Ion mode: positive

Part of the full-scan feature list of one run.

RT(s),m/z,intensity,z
424,323.639,1.7e4,2
424,546.896,1.0e4,-
424,332.628,7.9e3,2
424,600.404,6.4e3,1
424,571.306,5.2e3,-
424,563.820,4.6e3,1
424,332.132,4.2e3,-
424,580.292,3.9e3,-
424,562.821,3.6e3,-
425,625.311,1.9e4,-
425,614.336,1.1e4,1
425,315.649,8.0e3,-
425,604.302,3.7e3,-
425,661.447,3.6e3,2
425,555.336,3.5e3,-
425,631.326,3.0e4,1
425,646.277,1.9e4,1
427,225.911,9.0e3,-
427,724.531,5.1e3,-
428,273.646,6.6e3,2
428,234.040,6.3e3,-
428,490.328,6.2e3,1
428,475.281,5.7e3,-
428,261.130,5.2e3,-
428,437.192,4.1e3,-
428,503.244,4.0e3,-
428,530.320,1.5e4,1
428,142.978,1.1e4,-
428,84.960,1.1e4,-
428,367.321,6.9e3,1
428,575.281,4.7e3,-
428,149.081,4.3e3,-
428,252.640,4.2e3,-
428,297.239,4.1e3,-
428,184.985,7.9e3,-
428,167.012,5.3e3,-
428,214.917,8.5e3,-
429,286.684,6.3e3,2
429,400.274,5.7e3,-
429,427.302,4.9e3,-
429,237.222,4.6e3,-
429,329.266,4.3e3,-
429,295.678,4.0e3,-
429,634.338,1.1e4,1
429,588.342,7.8e3,1
429,513.295,6.6e3,1
429,311.256,6.1e3,1
429,303.659,5.6e3,-
429,651.326,3.9e3,1
429,657.336,3.8e3,-
429,635.339,3.7e3,-
429,140.998,1.3e4,-
429,143.959,6.5e3,-
429,450.313,6.3e3,1
429,605.549,5.9e3,-
430,361.234,1.3e4,1
430,110.008,8.3e3,-
430,427.308,4.9e3,-
430,488.356,2.2e4,-
430,443.251,7.3e3,-
430,522.389,4.5e3,-
430,706.529,5.8e3,1
431,372.271,3.8e3,2
431,411.305,6.8e3,1
431,619.306,4.3e3,-
431,383.277,4.2e3,-
431,280.095,4.0e3,-
432,409.165,8.3e3,-
432,325.201,3.0e4,-
432,357.147,1.1e4,1
432,509.308,1.0e4,-
432,513.289,5.5e3,-
432,327.201,5.3e3,-
432,356.148,3.8e3,-
432,506.489,3.7e3,-
432,347.195,3.1e4,1
432,267.210,2.2e4,1
432,361.146,1.7e4,-
432,574.379,1.4e4,1
432,303.545,1.3e4,-
432,360.154,1.0e4,-
432,893.553,5.8e3,-
432,247.170,5.2e3,-
432,257.190,4.9e3,-
432,233.152,4.6e3,-
432,128.062,4.4e3,-
432,207.135,4.2e3,-
432,431.713,4.0e3,2
432,161.132,3.6e3,-
433,422.726,9.3e3,-
433,833.583,5.3e3,-
433,790.531,5.0e3,-
433,115.053,4.6e3,-
433,632.434,4.2e3,2
433,175.148,4.1e3,-
433,189.164,4.1e3,-
433,733.554,4.1e3,-
433,553.401,4.0e3,-
433,755.537,3.6e3,-
433,465.238,3.6e3,-
433,491.324,8.7e3,-
433,567.277,7.1e3,-
433,221.154,4.8e3,-
433,666.480,4.7e3,-
433,414.738,4.2e3,2
433,735.415,1.4e4,1
433,470.677,1.1e4,-
433,265.166,1.0e4,2
433,744.590,8.2e3,-
433,730.537,7.0e3,-
433,504.779,5.7e3,1
433,300.289,5.5e3,-
433,794.597,5.2e3,-
433,760.868,5.0e3,-
433,757.555,4.7e3,-
433,447.282,4.7e3,-
433,632.428,4.5e3,2
433,479.244,4.4e3,-
433,155.010,4.3e3,-
433,468.000,2.7e4,-
433,477.312,1.9e4,-
433,253.655,1.7e4,-
433,450.333,1.6e4,1
433,470.544,1.1e4,-
433,975.608,8.3e3,-
433,987.566,8.3e3,1
433,716.591,7.4e3,1
433,991.617,6.5e3,1
433,425.301,5.2e3,-
433,736.934,4.9e3,2
433,603.924,4.2e3,-
433,507.239,4.2e3,-
433,254.637,3.8e3,-
433,245.151,3.7e3,-
433,468.106,3.6e3,-
433,909.542,3.5e3,-
433,561.250,3.5e3,-
434,522.247,2.9e4,1
434,392.293,2.5e4,1
434,469.116,1.8e4,-
434,502.261,1.1e4,-
434,953.623,1.0e4,1
434,423.287,9.6e3,-
434,244.654,8.9e3,-
434,282.143,7.7e3,-
434,463.261,7.6e3,-
434,926.550,6.5e3,1
434,717.587,4.4e3,-
434,604.203,4.0e3,-
434,717.963,3.6e3,-
434,484.249,1.5e4,-
434,471.832,1.1e4,-
434,478.326,1.1e4,-
434,768.580,7.5e3,1
434,513.265,5.0e3,2
434,565.264,8.4e3,-
434,508.608,7.7e3,-
434,457.405,3.9e3,-
434,604.425,3.9e3,-
434,563.282,3.7e3,-
435,456.403,1.3e4,1
435,274.673,9.5e3,2
435,274.171,5.6e3,-
435,534.299,8.3e3,1
435,733.403,5.4e3,-
435,473.302,5.1e3,-
435,283.651,4.3e3,-
435,893.557,7.7e3,1
435,741.530,6.0e3,-
435,824.549,4.2e3,-
435,371.099,4.1e3,-
436,867.540,1.8e4,1
436,445.118,1.6e4,1
436,283.134,9.9e3,-
436,354.293,9.1e3,-
436,429.088,7.2e3,-
436,605.553,5.0e3,-
436,752.519,8.5e3,-
436,355.068,4.2e3,1
436,766.570,4.6e3,-
437,564.263,2.9e4,-
437,538.386,1.9e4,1
437,104.106,1.2e4,-
437,282.277,4.2e3,-
437,280.095,4.0e3,-
437,526.549,1.5e4,-
437,560.371,1.2e4,1
437,582.233,8.6e3,1
437,496.339,8.2e3,-
437,317.177,1.1e4,1
437,335.150,6.9e3,-
437,586.240,5.0e3,-
438,214.917,3.8e3,-
438,751.409,8.7e3,-
438,570.276,8.5e3,-
438,417.238,7.2e3,1
439,494.354,8.3e3,-
439,261.130,4.8e3,-
439,340.393,7.5e3,-
439,400.269,4.9e3,-
439,526.428,3.9e3,-
439,514.325,1.9e4,-
439,265.650,4.8e3,-
440,263.237,1.7e4,1
440,377.265,1.4e4,1
440,337.273,1.4e4,-
440,439.227,1.3e4,1
440,355.284,8.9e3,1
440,245.227,8.0e3,1
440,69.994,3.9e3,-
440,548.406,1.9e4,1
440,536.405,1.0e4,-
440,534.388,6.4e3,-
440,460.269,3.7e3,-
440,522.390,3.6e3,-
440,450.295,5.0e3,-
440,730.529,4.6e3,-
440,280.095,3.8e3,-
441,546.485,9.7e3,-
441,605.546,6.7e3,-
441,601.519,4.0e3,-
441,383.206,3.6e3,-
441,134.117,5.4e3,-
441,425.213,4.9e3,-
441,167.987,3.8e3,-
442,400.276,4.6e3,-
442,149.082,5.0e3,-
442,412.777,4.9e3,-
442,361.234,1.3e4,-
442,326.304,9.5e3,1
442,371.765,5.8e3,-
443,494.316,5.7e3,-
443,186.980,3.5e3,-
443,552.329,1.2e4,-
443,184.985,8.9e3,-
443,165.090,4.1e3,-
444,217.104,7.8e3,-
444,166.106,4.4e3,-
444,362.237,3.7e3,-
444,428.335,6.5e3,1
444,751.390,5.2e3,-
444,472.359,5.2e3,1
444,461.280,3.6e3,-
444,735.417,3.0e4,1
444,496.339,1.7e4,1
444,143.958,6.9e3,-
444,337.103,4.2e3,-
444,518.321,3.9e3,-
445,354.288,5.9e3,-
445,553.329,3.9e3,-
445,493.330,2.9e4,-
445,514.326,1.8e4,1
445,494.356,9.5e3,1
445,733.398,5.5e3,1
446,560.371,1.5e4,1
446,574.311,3.8e3,-
446,400.302,4.7e3,-
447,536.411,5.4e3,-
447,766.569,9.8e3,-
447,735.390,9.1e3,1
447,247.170,7.8e3,-
447,261.130,6.6e3,-
447,287.201,6.3e3,-
447,175.148,5.1e3,-
447,706.588,4.9e3,-
447,755.532,4.7e3,-
447,453.156,4.3e3,-
447,207.135,4.3e3,-
447,723.495,4.2e3,-
447,467.117,3.7e3,1
447,728.562,3.6e3,-
447,201.164,3.5e3,-
448,293.227,2.5e4,1
448,804.547,1.9e4,1
448,383.167,1.6e4,1
448,754.531,1.5e4,1
448,259.170,9.6e3,-
448,717.414,9.3e3,1
448,435.184,9.0e3,1
448,269.224,8.0e3,-
448,115.053,7.9e3,-
448,782.850,7.9e3,-
448,215.179,7.9e3,-
448,389.175,7.8e3,-
448,812.609,7.3e3,-
448,128.061,6.8e3,-
448,245.151,6.6e3,-
448,452.171,6.3e3,-
448,802.532,5.8e3,-
448,131.085,5.2e3,-
448,382.165,5.0e3,-
448,233.152,4.7e3,-
448,769.586,4.4e3,-
448,201.160,4.1e3,-
448,145.101,4.0e3,-
448,161.131,3.8e3,-
448,465.234,3.6e3,-
448,205.120,3.5e3,-
448,792.583,3.5e3,-
448,435.180,9.0e3,1
448,753.520,5.7e3,-
448,273.183,5.4e3,-
448,233.155,5.0e3,-
448,575.501,4.5e3,-
448,519.361,4.2e3,-
448,824.548,3.6e3,-
448,259.166,8.6e3,-
449,502.328,7.7e3,-
449,383.278,4.3e3,-
449,562.420,5.2e3,-
450,491.273,1.8e4,-
450,146.980,6.1e3,-
450,378.301,5.0e3,-
450,280.095,4.2e3,-
450,753.529,3.7e3,-
450,125.084,1.0e4,-
450,510.317,7.8e3,-
450,133.063,4.7e3,-
450,321.209,1.4e4,-
450,310.311,1.0e4,-
450,241.883,8.4e3,-
450,151.033,7.4e3,-
450,77.037,5.8e3,-
450,167.988,4.1e3,-
451,478.329,6.1e3,1
451,359.238,4.4e3,-
451,343.287,2.0e4,1
451,256.263,1.8e4,-
451,504.343,4.9e3,1
451,400.768,3.6e3,-
451,142.979,4.8e3,-
451,471.331,4.4e3,-
452,255.232,9.2e3,-
452,185.114,6.0e3,-
452,378.296,5.3e3,1
452,352.177,1.7e4,1
452,293.179,5.5e3,-
452,219.210,2.0e4,1
452,311.151,1.6e4,1
452,318.225,6.5e3,-
452,334.204,6.0e3,-
453,735.670,1.6e4,-
453,796.551,7.0e3,-
453,755.493,4.0e3,-
453,455.181,2.5e4,1
453,714.737,2.3e4,-
453,368.199,2.2e4,2
453,159.076,1.6e4,-
453,473.416,1.6e4,-
453,377.185,1.5e4,2
453,325.138,8.1e3,-
453,753.358,6.7e3,1
453,360.209,6.0e3,2
453,218.151,3.8e3,-
453,585.318,3.6e3,-
454,378.183,6.5e3,2
454,721.185,1.7e4,-
454,804.400,9.0e3,1
454,757.377,5.6e3,-
454,425.214,4.8e3,-
454,703.448,3.9e3,-
454,411.181,8.0e3,-
454,358.154,5.2e3,-
454,510.448,3.8e3,-
455,207.136,2.2e4,-
455,592.469,1.2e4,1
455,484.470,4.9e3,-
455,629.552,4.9e3,-
455,213.163,4.3e3,-
455,173.131,4.2e3,-
455,566.453,3.9e3,-
455,327.215,3.1e4,1
455,717.893,2.1e4,-
455,669.419,1.9e4,1
455,217.158,1.5e4,-
455,739.392,1.4e4,-
455,128.061,1.4e4,-
455,245.224,1.3e4,-
455,627.533,1.3e4,1
455,115.053,1.2e4,-
455,147.044,1.2e4,-
455,548.405,1.1e4,-
455,223.170,1.1e4,-
455,131.085,1.1e4,-
455,854.568,1.0e4,-
455,713.450,1.0e4,-
455,249.185,1.0e4,-
455,177.162,9.7e3,-
455,185.130,9.5e3,-
455,816.583,9.3e3,1
455,633.520,8.9e3,1
455,835.658,8.8e3,-
455,774.609,8.5e3,1
455,171.116,8.5e3,-
455,191.180,8.4e3,-
455,135.117,8.4e3,-
455,189.124,7.6e3,-
455,755.372,6.9e3,1
455,145.100,6.6e3,-
455,506.493,6.3e3,-
